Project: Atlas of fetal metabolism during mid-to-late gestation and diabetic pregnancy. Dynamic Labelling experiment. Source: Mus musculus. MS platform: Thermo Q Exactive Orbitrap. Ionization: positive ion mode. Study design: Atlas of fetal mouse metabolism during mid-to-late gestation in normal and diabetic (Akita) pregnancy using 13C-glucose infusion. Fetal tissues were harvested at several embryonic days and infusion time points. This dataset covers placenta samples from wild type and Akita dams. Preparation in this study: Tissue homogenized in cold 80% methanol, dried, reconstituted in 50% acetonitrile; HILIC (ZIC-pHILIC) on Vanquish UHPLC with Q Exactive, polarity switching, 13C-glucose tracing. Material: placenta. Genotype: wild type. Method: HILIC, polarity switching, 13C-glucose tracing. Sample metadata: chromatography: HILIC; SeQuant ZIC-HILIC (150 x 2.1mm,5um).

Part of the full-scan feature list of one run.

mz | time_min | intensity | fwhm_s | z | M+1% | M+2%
203.052 | 18.84 | 3.0e3 | 105 | - | - | -
120.055 | 18.84 | 2.7e3 | 16 | - | - | -
166.086 | 18.84 | 2.6e3 | 62 | - | - | -
126.055 | 18.90 | 4.7e3 | 89 | - | - | -
496.868 | 18.90 | 4.4e3 | 440 | - | - | -
215.016 | 18.90 | 3.0e3 | 66 | - | - | -
102.013 | 19.01 | 6.9e4 | 63 | - | - | -
187.096 | 19.01 | 3.4e3 | 303 | - | - | -
352.936 | 19.06 | 3.1e3 | 69 | - | - | -
115.964 | 19.06 | 2.8e3 | 30 | - | - | -
313.932 | 19.06 | 2.8e3 | 33 | - | - | -
186.185 | 19.06 | 2.4e3 | 26 | - | - | -
274.931 | 19.06 | 2.2e3 | 39 | - | - | -
145.018 | 19.17 | 4.6e4 | 149 | - | - | -
173.136 | 19.17 | 4.5e3 | 672 | - | - | -
277.094 | 19.17 | 3.8e3 | 125 | - | - | -
160.966 | 19.17 | 3.7e3 | 108 | - | - | -
140.959 | 19.17 | 3.1e3 | 89 | - | - | -
406.221 | 19.17 | 3.0e3 | 46 | - | - | -
374.902 | 19.23 | 6.3e4 | 500 | 1 | 15 | -
112.076 | 19.23 | 7.2e3 | 50 | - | - | -
194.098 | 19.23 | 6.4e3 | 476 | - | - | -
234.088 | 19.23 | 4.6e3 | 102 | - | - | -
152.070 | 19.23 | 3.2e3 | 72 | - | - | -
170.081 | 19.23 | 3.0e3 | 23 | - | - | -
140.081 | 19.23 | 2.8e3 | 33 | - | - | -
194.136 | 19.28 | 3.5e3 | 98 | - | - | -
223.168 | 19.28 | 2.9e3 | 30 | - | - | -
300.909 | 19.28 | 2.8e3 | 20 | - | - | -
231.133 | 19.28 | 2.8e3 | 56 | - | - | -
102.128 | 19.28 | 2.8e3 | 40 | - | - | -
240.122 | 19.28 | 2.5e3 | 76 | - | - | -
103.087 | 19.34 | 3.0e3 | 63 | - | - | -
278.914 | 19.39 | 5.7e3 | 213 | - | - | -
209.059 | 19.39 | 3.1e3 | 23 | - | - | -
284.919 | 19.39 | 3.0e3 | 27 | - | - | -
274.958 | 19.39 | 2.6e3 | 30 | - | - | -
229.143 | 19.39 | 2.5e3 | 23 | - | - | -
165.091 | 19.45 | 3.4e3 | 161 | - | - | -
298.922 | 19.51 | 4.4e3 | 385 | - | - | -
112.116 | 19.51 | 4.3e3 | 30 | - | - | -
322.904 | 19.51 | 3.2e3 | 46 | - | - | -
262.123 | 19.51 | 3.1e3 | 17 | - | - | -
340.914 | 19.51 | 2.9e3 | 122 | - | - | -
594.805 | 19.56 | 2.8e3 | 43 | - | - | -
102.013 | 19.62 | 7.1e4 | 26 | - | - | -
188.091 | 19.62 | 3.5e3 | 33 | - | - | -
240.942 | 19.62 | 2.8e3 | 95 | - | - | -
212.061 | 19.67 | 5.3e3 | 66 | - | - | -
212.114 | 19.67 | 5.1e3 | 92 | - | - | -
234.088 | 19.67 | 4.6e3 | 26 | - | - | -
195.138 | 19.67 | 3.5e3 | 134 | - | - | -
197.116 | 19.67 | 3.4e3 | 138 | - | - | -
133.086 | 19.67 | 3.0e3 | 62 | - | - | -
279.100 | 19.67 | 2.3e3 | 26 | - | - | -
126.054 | 19.73 | 4.1e3 | 49 | - | - | -
188.128 | 19.73 | 3.2e3 | 118 | - | - | -
271.225 | 19.73 | 2.8e3 | 26 | - | - | -
110.096 | 19.73 | 2.7e3 | 30 | - | - | -
113.115 | 19.78 | 4.1e4 | 82 | - | - | -
212.074 | 19.78 | 5.9e3 | 295 | - | - | -
432.279 | 19.78 | 2.2e3 | 26 | - | - | -
177.127 | 19.83 | 3.8e3 | 98 | - | - | -
209.059 | 19.83 | 3.2e3 | 13 | - | - | -
138.091 | 19.83 | 2.7e3 | 53 | - | - | -
379.899 | 19.89 | 3.0e3 | 49 | - | - | -
212.080 | 19.94 | 1.6e4 | 29 | - | - | -
376.899 | 19.94 | 7.3e3 | 218 | - | - | -
112.076 | 19.94 | 7.0e3 | 36 | - | - | -
234.088 | 19.94 | 4.5e3 | 19 | - | - | -
354.209 | 19.94 | 4.3e3 | 225 | - | - | -
151.086 | 19.94 | 3.6e3 | 52 | - | - | -
259.964 | 19.94 | 3.4e3 | 102 | - | - | -
290.917 | 19.94 | 3.2e3 | 69 | - | - | -
418.891 | 19.94 | 3.2e3 | 69 | - | - | -
299.257 | 19.94 | 3.1e3 | 82 | - | - | -
83.086 | 19.94 | 2.7e3 | 46 | - | - | -
572.824 | 20.00 | 6.1e3 | 285 | - | - | -
113.096 | 20.00 | 3.7e3 | 144 | - | - | -
354.917 | 20.00 | 3.7e3 | 326 | - | - | -
300.909 | 20.00 | 3.4e3 | 45 | - | - | -
216.094 | 20.00 | 3.0e3 | 29 | - | - | -
278.902 | 20.00 | 2.8e3 | 66 | - | - | -
145.097 | 20.00 | 2.7e3 | 26 | - | - | -
169.097 | 20.05 | 3.4e3 | 88 | - | - | -
300.200 | 20.05 | 3.3e3 | 39 | - | - | -
161.050 | 20.11 | 4.3e3 | 405 | - | - | -
439.839 | 20.11 | 4.0e3 | 72 | - | - | -
108.044 | 20.11 | 3.2e3 | 82 | - | - | -
137.065 | 20.11 | 3.0e3 | 26 | - | - | -
110.105 | 20.11 | 2.9e3 | 49 | - | - | -
131.081 | 20.16 | 3.2e3 | 121 | - | - | -
101.079 | 20.16 | 3.2e3 | 36 | - | - | -
162.070 | 20.16 | 2.5e3 | 23 | - | - | -
213.094 | 20.21 | 3.1e4 | 23 | - | - | -
126.055 | 20.21 | 4.6e3 | 128 | - | - | -
162.076 | 20.21 | 3.8e3 | 359 | - | - | -
183.138 | 20.21 | 3.4e3 | 183 | - | - | -
193.142 | 20.21 | 2.8e3 | 59 | - | - | -
102.013 | 20.27 | 7.4e4 | 23 | - | - | -
